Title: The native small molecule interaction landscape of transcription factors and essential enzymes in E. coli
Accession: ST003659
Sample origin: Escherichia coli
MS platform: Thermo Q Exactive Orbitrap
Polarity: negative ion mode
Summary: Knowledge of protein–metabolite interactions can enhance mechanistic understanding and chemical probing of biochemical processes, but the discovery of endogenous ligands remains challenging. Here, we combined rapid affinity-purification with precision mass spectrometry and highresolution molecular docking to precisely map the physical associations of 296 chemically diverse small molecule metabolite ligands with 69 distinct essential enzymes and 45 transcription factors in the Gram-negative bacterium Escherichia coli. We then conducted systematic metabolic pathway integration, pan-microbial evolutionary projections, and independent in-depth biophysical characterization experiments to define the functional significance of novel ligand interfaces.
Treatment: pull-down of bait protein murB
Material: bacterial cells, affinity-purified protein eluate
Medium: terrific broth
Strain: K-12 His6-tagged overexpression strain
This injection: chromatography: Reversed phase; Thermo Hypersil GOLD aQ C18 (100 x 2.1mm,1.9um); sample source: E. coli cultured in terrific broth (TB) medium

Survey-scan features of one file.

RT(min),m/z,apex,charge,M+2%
1.13,381.879,2.4e5,-,-
1.13,577.802,2.3e5,-,-
1.13,879.364,2.3e5,-,-
1.13,1032.645,2.2e5,-,-
1.13,736.748,2.2e5,-,-
1.13,1085.630,2.2e5,-,-
1.13,931.190,2.2e5,-,-
1.13,702.757,2.2e5,-,-
1.13,354.892,2.1e5,-,-
1.13,408.883,2.1e5,-,-
1.13,1004.168,2.0e5,-,-
1.13,773.400,2.0e5,-,-
1.13,705.770,1.9e5,-,-
1.13,1065.630,1.8e5,-,-
1.13,914.685,1.8e5,-,-
1.13,626.810,1.8e5,-,-
1.13,246.942,1.7e5,-,-
1.13,812.067,1.7e5,-,-
1.13,833.742,1.6e5,-,-
1.13,951.187,1.6e5,2,-
1.13,1010.674,1.6e5,-,-
1.13,801.222,1.5e5,2,-
1.15,228.931,1.7e7,1,2
1.15,162.959,1.6e7,1,-
1.15,268.924,9.8e6,1,-
1.15,122.966,4.7e6,-,-
1.15,188.938,4.2e6,-,-
1.15,190.954,3.3e6,-,-
1.15,184.967,2.0e6,-,-
1.15,206.949,1.6e6,-,-
1.15,140.977,1.5e6,-,-
1.15,480.852,1.4e6,-,-
1.15,641.775,1.0e6,1,-
1.15,204.970,1.0e6,-,-
1.15,396.861,9.1e5,-,-
1.15,555.806,7.7e5,-,-
1.15,661.771,6.6e5,1,-
1.15,767.736,5.2e5,1,-
1.15,429.846,5.1e5,-,-
1.15,692.781,4.8e5,-,-
1.15,608.789,4.7e5,-,-
1.15,926.681,3.1e5,-,-
1.15,844.042,2.4e5,-,-
1.15,878.208,2.4e5,-,-
1.15,1012.646,1.8e5,-,-
1.15,335.397,1.7e5,-,-
1.15,463.840,1.6e5,-,-
1.17,449.843,8.0e5,-,-
1.17,860.702,4.0e5,-,-
1.17,323.882,3.7e5,-,-
1.17,343.896,2.6e5,-,-
1.17,227.947,1.7e5,-,-
1.19,202.952,1.2e6,-,-
1.19,277.924,3.3e5,-,-
1.19,476.836,2.5e5,-,-
1.19,237.931,1.7e5,-,-
1.19,398.867,1.4e5,-,-
1.21,136.890,9.2e5,-,-
1.21,436.844,8.1e5,-,-
1.21,376.864,7.6e5,-,-
1.21,304.901,5.8e5,-,-
1.21,165.040,5.2e5,-,-
1.21,330.880,3.4e5,-,-
1.21,343.879,1.8e5,-,-
1.21,238.928,1.7e5,-,-
1.21,132.899,1.4e5,-,-
1.23,370.872,8.4e5,-,-
1.23,187.954,1.9e5,-,-
1.23,211.952,1.8e5,-,-
1.23,164.963,1.7e5,-,-
1.24,135.893,3.4e5,-,-
1.24,171.959,2.0e5,-,-
1.24,293.920,2.0e5,-,-
1.26,134.893,2.7e6,-,-
1.28,149.008,1.4e5,-,-
1.48,231.087,1.7e5,-,-
1.51,156.029,1.8e5,-,-
1.53,200.092,1.9e5,-,-
1.61,130.050,2.7e5,-,-
1.99,244.905,1.7e5,-,-
3.34,198.040,2.8e5,1,-
3.44,168.029,1.8e5,-,-
3.47,170.081,5.4e5,-,-
3.47,277.129,3.0e5,-,-
3.53,126.091,2.0e5,-,-
3.55,152.034,3.5e5,1,-
3.70,228.123,3.1e5,1,-
4.04,184.097,6.7e5,1,-
4.04,140.107,2.0e5,1,-
4.21,243.160,2.0e5,1,-
4.87,154.946,5.9e5,-,-
4.87,232.924,1.4e5,-,-
5.06,172.957,1.0e6,-,-
5.21,242.176,1.2e6,1,-
5.32,216.853,3.5e5,-,-
5.47,133.068,2.7e5,-,-
5.83,162.959,1.7e5,-,-
5.85,159.084,8.6e5,1,4
5.85,228.931,1.5e5,-,-
6.04,167.052,1.8e5,1,-
6.08,157.122,1.5e6,1,-
6.17,170.978,2.5e5,-,-
6.21,133.013,1.7e5,-,-
6.31,116.927,1.1e7,-,-
6.31,194.905,6.5e6,-,-
6.31,117.927,1.3e6,1,-
6.31,272.883,1.1e6,-,-
6.31,195.905,1.1e6,1,3
6.31,118.926,3.4e5,-,-
6.31,192.910,3.2e5,-,-
6.31,196.902,2.8e5,-,-
6.31,114.933,2.7e5,-,-
6.31,273.883,2.3e5,-,-
6.31,294.831,2.0e5,1,-
6.31,177.076,1.6e5,-,-
6.31,350.860,1.5e5,1,-
6.33,227.165,2.3e5,1,-
6.50,171.138,8.1e5,1,-
6.50,293.176,8.0e5,1,-
6.52,309.170,1.6e5,-,-
6.54,237.871,6.5e5,-,-
6.54,234.872,5.6e5,-,-
6.56,240.870,9.5e5,-,-
6.56,238.869,6.9e5,-,-
6.56,242.872,3.9e5,-,-
6.56,239.871,3.7e5,-,-
6.56,236.870,3.6e5,-,-
6.60,221.121,3.5e5,1,6
6.69,120.065,2.3e5,-,-
6.69,316.191,1.6e5,-,-
6.71,185.154,2.3e5,-,-
6.71,313.238,1.8e5,-,-
6.77,221.121,2.0e6,1,5
6.83,447.134,2.1e5,-,-
6.83,431.219,1.5e5,-,-
6.85,199.169,2.0e6,1,-
6.85,159.893,5.9e5,-,-
6.87,318.207,3.4e6,1,-
6.87,165.040,1.4e6,1,7
6.87,193.071,1.2e6,1,6
6.87,149.008,3.3e5,-,-
6.87,418.132,2.5e5,-,-
6.89,160.892,6.3e5,-,-
6.89,279.917,4.3e5,-,-
6.89,158.892,3.4e5,-,-
6.89,270.207,2.1e5,1,-
6.91,164.894,3.8e5,-,-
6.91,475.246,1.9e5,-,-
6.91,444.972,1.4e5,-,-
6.94,412.966,1.9e5,-,-
6.98,213.185,4.7e5,1,-
7.00,299.259,2.4e5,-,-
7.02,162.892,9.0e5,-,-
7.02,121.065,5.6e5,1,-
7.02,156.894,5.5e5,-,-
7.02,161.893,3.7e5,-,-
7.04,161.912,2.5e5,-,-
7.04,494.969,1.6e5,-,-
7.04,125.899,1.4e5,-,-
7.14,227.201,9.2e6,1,1
7.16,341.280,1.6e5,-,-
7.18,184.983,1.3e6,-,-
7.18,346.238,3.3e5,-,-
7.20,361.205,5.5e5,-,-
7.20,226.181,3.5e5,-,-
7.20,120.995,3.5e5,-,-
7.22,365.233,1.4e5,-,-
7.24,265.147,1.1e8,1,4
7.24,297.152,2.9e6,1,2
7.24,648.418,1.9e6,1,-
7.24,212.074,4.0e5,-,-
7.24,408.206,2.0e5,-,-
7.24,305.140,1.7e5,-,-
7.26,239.059,6.6e6,1,11
7.26,223.028,4.0e6,1,10
7.26,365.072,1.4e6,1,5
7.26,240.058,9.2e5,1,8
7.26,224.027,5.1e5,-,-
7.26,553.284,2.6e5,-,-
7.26,594.962,2.5e5,-,-
7.26,253.217,2.1e5,-,-
7.28,241.217,3.2e6,1,-
7.28,409.259,2.5e5,-,-
7.30,439.112,1.5e5,-,-
7.32,134.893,2.7e6,-,-
7.32,265.108,1.8e6,1,-
7.32,194.905,1.6e6,-,-
7.32,136.890,8.2e5,-,-
7.32,216.853,7.0e5,-,-
7.32,145.049,6.3e5,-,-
7.32,385.165,5.6e5,1,-
7.32,272.883,4.9e5,-,-
7.32,431.170,3.6e5,-,-
7.32,180.841,3.0e5,-,-
7.32,135.893,2.9e5,-,-
7.32,119.049,2.8e5,-,-
7.32,178.843,2.7e5,-,-
7.32,453.285,2.5e5,-,-
7.32,195.905,2.4e5,-,-
7.32,585.016,1.7e5,-,-
7.32,397.332,1.5e5,-,-
7.32,217.853,1.4e5,-,-
7.32,175.075,1.4e5,-,-
7.34,321.174,2.2e6,1,6
7.34,228.965,3.0e5,-,-
7.34,497.311,2.6e5,-,-
7.34,165.073,2.0e5,-,-
7.36,271.227,2.4e5,-,-
7.36,279.232,2.0e5,-,-
7.38,311.168,5.6e6,1,5
7.38,541.337,2.0e5,1,-
7.40,279.163,2.8e5,-,-
7.40,267.232,1.7e5,-,-
7.40,585.364,1.4e5,-,-
7.42,309.174,5.9e5,-,-
7.42,381.337,2.2e5,1,-
7.44,255.232,8.1e7,1,1
7.44,345.210,6.3e5,-,-
7.44,123.901,4.5e5,-,-
7.44,105.000,4.4e5,-,-
7.44,301.005,1.4e5,-,-
7.46,221.103,3.0e5,-,-
7.46,125.899,1.4e5,-,-
7.48,299.026,1.5e5,-,-
7.50,353.200,3.2e5,-,-
7.52,374.244,3.0e5,-,-
7.54,281.248,4.6e6,1,-
7.54,196.983,3.3e6,1,-
7.54,218.985,9.9e5,-,-
7.54,156.012,7.0e5,-,-
7.54,356.000,5.1e5,-,-
7.54,385.177,4.0e5,-,-
7.54,402.006,3.1e5,-,-
7.54,136.006,1.7e5,-,-
7.54,399.990,1.4e5,-,-
7.56,325.184,3.0e7,1,4
7.56,293.179,2.5e6,1,-
7.56,425.109,3.8e5,1,-
7.56,183.010,2.5e5,-,-
7.56,397.226,1.9e5,-,-
7.56,731.477,1.6e5,1,-
7.56,768.491,1.5e5,1,-
7.58,269.248,2.4e6,1,-
7.58,788.975,5.1e5,-,-
7.58,299.259,3.0e5,-,-
7.58,125.899,1.5e5,-,-
7.58,441.250,1.4e5,-,-
7.58,359.262,1.4e5,-,-
7.60,163.060,5.6e5,1,-
7.60,279.123,2.7e5,-,-
7.62,485.278,4.1e5,-,-
7.62,193.071,2.3e5,-,-
7.62,148.076,1.7e5,-,-
7.64,529.304,3.9e5,-,-
7.64,573.331,2.9e5,-,-
7.66,339.199,6.5e6,1,5
7.66,617.357,2.3e5,-,-
7.68,135.044,2.7e6,1,-
7.68,347.243,8.1e5,1,-
7.68,389.254,5.0e5,-,-
7.70,307.195,2.8e5,-,-
7.74,337.205,2.7e6,1,-
7.74,413.196,4.7e5,1,-
7.74,295.264,3.5e5,-,-
7.74,235.170,1.7e5,-,-
7.76,267.091,4.2e6,-,-
7.76,251.059,1.1e6,-,-
7.76,268.090,5.0e5,-,-
7.76,269.087,4.4e5,-,-
7.80,473.282,6.5e5,-,-
7.80,423.384,3.4e5,1,-
7.80,417.249,1.7e5,1,-
7.82,283.264,6.6e7,1,2
7.82,381.231,2.2e6,1,-
7.86,321.210,8.5e5,-,-
7.88,313.078,1.6e6,-,-
7.88,165.040,1.2e6,-,-
7.88,425.257,1.2e6,-,-
7.88,239.059,7.7e5,-,-
7.88,314.077,2.9e5,-,-
7.88,297.047,2.6e5,-,-
7.90,315.075,2.0e5,-,-
7.92,469.283,7.1e5,1,-
7.94,513.309,2.5e5,-,-
7.96,564.344,3.1e5,-,-
7.96,163.112,1.6e5,-,-
7.96,346.177,1.5e5,-,-
7.98,117.018,1.4e5,-,-
8.02,223.028,6.9e5,-,-
8.02,297.279,2.2e5,-,-
8.04,365.236,3.7e5,-,-
8.10,409.262,2.1e5,-,-
8.22,311.295,9.8e5,1,-
8.22,295.122,6.8e5,-,-
8.22,389.218,1.4e5,-,-
8.24,375.275,3.8e5,-,-
8.24,465.430,2.8e5,1,-
8.24,207.138,1.4e5,-,-
8.28,341.109,3.2e5,-,-
8.30,364.270,3.0e5,-,-
8.30,385.259,1.8e5,-,-
8.32,165.040,2.2e6,-,-
8.32,149.008,6.0e5,-,-
8.32,269.087,3.1e5,-,-
8.32,166.039,2.1e5,-,-
8.32,557.369,1.9e5,-,-
8.32,167.037,1.4e5,-,-
8.34,193.071,3.5e6,1,8
8.34,267.091,3.0e6,-,-
8.34,251.059,7.2e5,-,-
8.34,268.090,3.4e5,-,-
8.34,194.071,3.3e5,-,-
8.34,513.342,2.1e5,-,-
8.34,177.040,1.9e5,-,-
8.38,1161.706,3.8e5,1,-
8.38,1205.732,2.5e5,1,-
8.40,205.159,5.7e6,1,-
8.40,897.549,1.7e6,1,18
8.40,941.575,1.5e6,1,19
8.40,853.523,1.5e6,1,13
8.40,985.601,1.4e6,1,18
8.40,809.497,1.1e6,1,-
8.40,1029.628,1.1e6,1,18
8.40,1073.653,7.6e5,1,28
8.40,297.047,7.3e5,-,-
8.40,765.470,6.4e5,1,-
8.40,1117.680,5.6e5,1,-
8.40,721.444,2.5e5,-,-
8.42,327.308,1.2e7,1,3
8.42,331.284,4.4e5,-,-
8.42,357.283,3.0e5,-,-
8.46,955.590,2.6e5,-,-
8.46,999.617,2.2e5,-,-
8.46,1043.644,1.5e5,-,-
8.47,345.283,3.1e5,-,-
8.47,911.565,3.0e5,-,-
8.47,867.538,2.6e5,-,-
8.47,329.314,2.5e5,-,-
8.47,401.327,1.7e5,-,-
8.51,659.401,2.7e5,-,-
8.53,329.288,1.1e7,1,2
8.53,387.275,2.2e6,1,-
8.53,219.175,2.1e6,1,-
8.53,391.234,4.8e5,1,-
8.53,226.986,3.2e5,-,-
8.53,327.272,3.2e5,1,-
8.53,419.265,3.1e5,-,-
8.53,343.267,3.0e5,-,-
8.53,615.374,3.0e5,-,-
8.53,152.967,2.2e5,-,-
8.53,135.893,1.6e5,-,-
8.53,617.390,1.6e5,-,-
8.53,327.236,1.5e5,-,-
8.53,661.417,1.4e5,-,-
8.55,571.348,2.3e5,-,-
8.57,155.001,1.4e5,-,-
8.65,339.326,3.3e5,-,-
8.67,168.998,1.3e6,-,-
8.67,403.270,8.8e5,1,-
8.67,449.294,3.5e5,-,-
8.67,481.283,2.7e5,1,-
8.67,447.242,2.5e5,-,-
8.67,467.231,2.2e5,-,-
8.67,108.995,1.8e5,-,-
8.67,467.285,1.7e5,-,-
8.67,686.476,1.5e5,-,-
8.67,265.264,1.4e5,-,-
8.69,405.286,4.1e7,1,5
8.69,331.267,5.5e6,1,4
8.69,479.304,2.9e6,1,-
8.69,403.306,2.0e6,1,-
8.69,407.265,1.6e6,1,-
8.69,465.252,1.1e6,1,11
8.69,167.019,9.7e5,-,-
8.69,172.957,8.4e5,-,-
8.69,150.988,8.1e5,-,-
8.69,477.325,7.1e5,1,-
8.69,329.251,6.7e5,1,-
8.69,483.263,6.4e5,-,-
8.69,154.946,5.7e5,-,-
8.69,461.294,5.3e5,1,-
8.69,169.031,4.0e5,-,-
8.69,419.301,4.0e5,-,-
8.69,432.296,3.3e5,-,-
8.69,465.270,3.2e5,-,-
8.69,507.478,3.2e5,1,-
8.69,433.316,2.9e5,-,-
8.69,443.242,2.8e5,-,-
8.69,794.571,2.8e5,1,-
8.69,389.272,2.6e5,-,-
8.69,449.221,2.5e5,-,-
8.69,688.491,2.4e5,-,-
8.69,385.296,2.1e5,-,-
8.69,437.239,2.0e5,-,-
8.69,175.060,1.9e5,-,-
8.69,409.245,1.8e5,-,-
8.69,523.239,1.7e5,-,-
8.69,291.144,1.7e5,-,-
8.69,387.239,1.7e5,-,-
8.69,463.238,1.6e5,-,-
